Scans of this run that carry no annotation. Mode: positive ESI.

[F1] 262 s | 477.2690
|m/z (Th)|Int. (%)|
|:---|:---|
|247.0869|4.89|
|333.1762|3.43|
|351.1873|10.91|
|352.1902|3.17|
|369.1970|6.72|
|405.2482|77.88|
|406.2508|16.83|
|407.2539|2.96|
|451.1678|3.06|
|477.2696|100.00|

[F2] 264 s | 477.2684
|m/z (Th)|Int. (%)|
|:---|:---|
|247.0885|7.68|
|301.1570|4.15|
|351.1877|12.15|
|352.1909|4.09|
|369.1972|13.95|
|405.2479|90.87|
|406.2503|19.15|
|451.1695|6.46|
|475.2715|3.93|
|477.2690|100.00|

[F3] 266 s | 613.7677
|m/z (Th)|Int. (%)|
|:---|:---|
|343.1696|47.92|
|344.1754|33.40|
|365.1496|57.37|
|366.1546|24.60|
|462.2697|27.22|
|490.2338|30.25|
|536.2374|100.00|
|537.2402|25.63|
|591.3199|25.56|
|593.3337|30.76|

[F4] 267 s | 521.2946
|m/z (Th)|Int. (%)|
|:---|:---|
|147.1183|2.29|
|343.1658|4.09|
|344.1699|2.58|
|378.1566|5.45|
|425.2196|2.58|
|449.2739|62.21|
|450.2767|13.26|
|519.2982|3.49|
|519.3218|3.71|
|521.2953|100.00|

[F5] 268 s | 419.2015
|m/z (Th)|Int. (%)|
|:---|:---|
|191.0617|12.76|
|249.1047|21.57|
|273.1712|48.78|
|289.1364|11.72|
|307.1459|21.84|
|345.1904|100.00|
|346.1948|17.25|
|347.1766|50.29|
|417.2122|61.91|
|419.1996|64.65|

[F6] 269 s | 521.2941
|m/z (Th)|Int. (%)|
|:---|:---|
|120.0851|4.01|
|301.1569|4.38|
|343.1668|3.56|
|344.1758|4.00|
|378.1582|3.52|
|425.2177|4.28|
|449.2737|41.80|
|450.2783|10.64|
|519.2904|7.90|
|521.2951|100.00|

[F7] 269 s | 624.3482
|m/z (Th)|Int. (%)|
|:---|:---|
|373.1779|37.35|
|464.2190|12.13|
|465.2263|15.11|
|466.2359|100.00|
|467.2403|47.46|
|468.2491|37.08|
|499.2697|11.48|
|591.3181|36.89|
|592.3218|12.09|
|593.3323|11.62|

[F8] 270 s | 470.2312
|m/z (Th)|Int. (%)|
|:---|:---|
|110.0757|5.76|
|156.0802|11.02|
|247.0891|5.32|
|261.1272|9.67|
|345.1476|100.00|
|346.1500|24.45|
|351.1864|7.04|
|367.1822|4.78|
|369.1961|4.79|
|468.3102|11.41|

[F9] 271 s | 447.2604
|m/z (Th)|Int. (%)|
|:---|:---|
|110.0751|3.59|
|124.0800|18.33|
|134.0304|4.03|
|140.1114|15.50|
|156.0807|5.29|
|253.1960|8.42|
|351.1874|7.07|
|375.2377|98.73|
|376.2413|18.59|
|447.2592|100.00|

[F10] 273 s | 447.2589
|m/z (Th)|Int. (%)|
|:---|:---|
|110.0749|4.76|
|124.0798|15.05|
|140.1110|13.81|
|253.1951|4.97|
|351.1859|5.40|
|369.1942|4.58|
|375.2378|100.00|
|376.2410|21.07|
|445.2557|3.40|
|447.2586|83.74|

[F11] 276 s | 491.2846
|m/z (Th)|Int. (%)|
|:---|:---|
|233.1655|3.17|
|333.1776|2.75|
|351.1867|13.32|
|352.1894|2.80|
|369.1982|11.92|
|387.2072|3.43|
|419.2641|77.25|
|420.2669|19.69|
|489.3242|4.29|
|491.2849|100.00|

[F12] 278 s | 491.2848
|m/z (Th)|Int. (%)|
|:---|:---|
|247.0892|2.64|
|351.1860|9.52|
|367.1323|6.60|
|368.1400|3.01|
|369.1980|10.39|
|419.2640|71.19|
|420.2680|17.27|
|421.2727|2.85|
|489.3164|3.35|
|491.2852|100.00|

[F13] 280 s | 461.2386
|m/z (Th)|Int. (%)|
|:---|:---|
|144.1055|26.95|
|228.0515|26.68|
|256.0503|9.28|
|267.1758|11.32|
|331.2132|17.32|
|353.2032|10.09|
|389.2179|94.43|
|390.2206|19.60|
|459.2430|11.36|
|461.2372|100.00|

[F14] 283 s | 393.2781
|m/z (Th)|Int. (%)|
|:---|:---|
|107.0887|61.13|
|121.1056|66.65|
|147.0844|68.60|
|173.0995|84.33|
|271.1722|75.49|
|328.2318|64.26|
|357.2580|82.52|
|358.2468|63.82|
|375.2675|94.04|
|377.2311|100.00|

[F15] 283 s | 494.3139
|m/z (Th)|Int. (%)|
|:---|:---|
|245.1574|62.79|
|258.1888|65.62|
|287.1681|100.00|
|288.1708|25.05|
|304.1946|34.72|
|312.1993|78.81|
|313.1833|34.94|
|330.2089|44.51|
|419.2650|48.29|
|491.2835|61.38|

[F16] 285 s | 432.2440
|m/z (Th)|Int. (%)|
|:---|:---|
|139.1146|26.46|
|146.0307|45.80|
|170.1020|34.59|
|216.1096|100.00|
|242.1242|38.48|
|385.1905|25.07|
|414.2317|20.80|
|429.2668|53.27|
|430.2688|32.79|
|432.2411|21.20|

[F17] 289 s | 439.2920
|m/z (Th)|Int. (%)|
|:---|:---|
|85.0329|28.27|
|103.0795|25.00|
|123.0482|51.76|
|131.0737|100.00|
|137.0628|8.33|
|144.0483|9.18|
|249.1888|8.14|
|277.1823|34.81|
|437.2543|10.10|
|439.2912|14.75|

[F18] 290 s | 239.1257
|m/z (Th)|Int. (%)|
|:---|:---|
|115.0109|14.26|
|125.0575|19.51|
|133.0211|31.10|
|134.0629|31.96|
|151.0315|35.03|
|154.0790|100.00|
|174.0942|84.52|
|191.0625|39.53|
|203.1152|36.01|
|209.0719|22.62|

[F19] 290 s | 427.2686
|m/z (Th)|Int. (%)|
|:---|:---|
|109.1043|2.82|
|133.1055|3.85|
|137.0655|4.47|
|146.0298|3.92|
|157.1045|3.87|
|335.2372|3.33|
|337.2375|3.39|
|353.2519|5.29|
|425.2559|4.35|
|427.2686|100.00|

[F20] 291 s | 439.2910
|m/z (Th)|Int. (%)|
|:---|:---|
|85.0323|18.91|
|103.0785|33.01|
|123.0470|36.13|
|131.0734|100.00|
|137.0630|59.33|
|277.1813|19.96|
|308.0724|20.43|
|351.0873|21.00|
|371.2171|11.74|
|437.2273|12.04|

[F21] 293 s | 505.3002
|m/z (Th)|Int. (%)|
|:---|:---|
|355.2662|8.74|
|433.2794|64.01|
|434.2815|16.74|
|435.2836|2.63|
|503.2849|2.74|
|503.3334|2.85|
|505.2997|100.00|

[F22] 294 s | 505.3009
|m/z (Th)|Int. (%)|
|:---|:---|
|355.2643|6.16|
|373.2766|2.08|
|411.2500|1.75|
|433.2794|57.96|
|434.2826|14.17|
|435.2872|2.46|
|447.2924|1.75|
|503.3032|3.89|
|505.3003|100.00|

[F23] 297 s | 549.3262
|m/z (Th)|Int. (%)|
|:---|:---|
|381.3181|4.87|
|399.3269|2.04|
|455.3141|3.91|
|473.3264|1.92|
|477.3060|36.11|
|478.3089|8.67|
|479.3133|1.86|
|546.3170|2.35|
|547.3599|15.38|
|549.3266|100.00|

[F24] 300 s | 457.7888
|m/z (Th)|Int. (%)|
|:---|:---|
|149.0996|19.89|
|159.1195|6.62|
|355.2664|12.15|
|389.2531|100.00|
|390.2545|7.42|
|429.2351|7.29|
|431.2667|8.50|
|445.2062|4.70|
|447.2463|6.36|
|455.2613|5.54|

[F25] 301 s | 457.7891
|m/z (Th)|Int. (%)|
|:---|:---|
|133.1041|8.06|
|147.1203|8.11|
|149.1000|39.75|
|159.1194|12.68|
|355.2643|15.48|
|389.2534|100.00|
|429.2353|10.02|
|431.2648|10.81|
|445.2084|7.92|
|447.2440|11.52|

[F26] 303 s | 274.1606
|m/z (Th)|Int. (%)|
|:---|:---|
|105.0742|37.72|
|133.1062|30.83|
|145.1053|36.67|
|159.1205|36.23|
|197.1101|29.27|
|200.1184|33.28|
|206.1185|71.97|
|215.1241|85.06|
|224.1285|100.00|
|233.1326|37.38|

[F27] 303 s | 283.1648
|m/z (Th)|Int. (%)|
|:---|:---|
|105.0752|18.26|
|145.1056|14.44|
|159.1210|19.69|
|187.1091|15.58|
|197.1138|16.67|
|200.1193|22.96|
|206.1186|44.31|
|215.1238|64.65|
|224.1291|100.00|
|233.1346|26.22|

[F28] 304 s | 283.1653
|m/z (Th)|Int. (%)|
|:---|:---|
|119.0891|20.75|
|145.1049|19.42|
|159.1205|23.41|
|161.1357|16.98|
|187.1104|20.13|
|200.1173|32.32|
|206.1176|64.06|
|215.1229|68.16|
|224.1287|100.00|
|233.1345|32.98|

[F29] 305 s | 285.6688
|m/z (Th)|Int. (%)|
|:---|:---|
|105.0741|12.84|
|159.1208|17.93|
|187.1101|14.66|
|197.1125|13.92|
|200.1180|19.79|
|206.1178|42.99|
|215.1233|68.95|
|224.1282|100.00|
|233.1335|33.01|
|269.1091|13.34|

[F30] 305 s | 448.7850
|m/z (Th)|Int. (%)|
|:---|:---|
|145.1054|11.68|
|147.1210|13.31|
|159.1209|19.09|
|161.1367|14.55|
|355.2647|34.52|
|356.2693|11.80|
|411.2212|14.87|
|429.2341|47.85|
|430.2355|10.82|
|447.2450|100.00|

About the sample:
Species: Mus musculus
Instrument: impact
Method: LC-MS C18 positive ESI, maXis Impact
Infection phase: post
Treatment: Trypanosoma cruzi infection (CL+Luc)
Time: day 28 post-infection
Latitude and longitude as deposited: 32.84 N, 117.26 W
Extract: 50% methanol
Health: Chagas disease (infected)
Material: feces
Tags: Chagas, fecal, Trypanosoma cruzi
Repository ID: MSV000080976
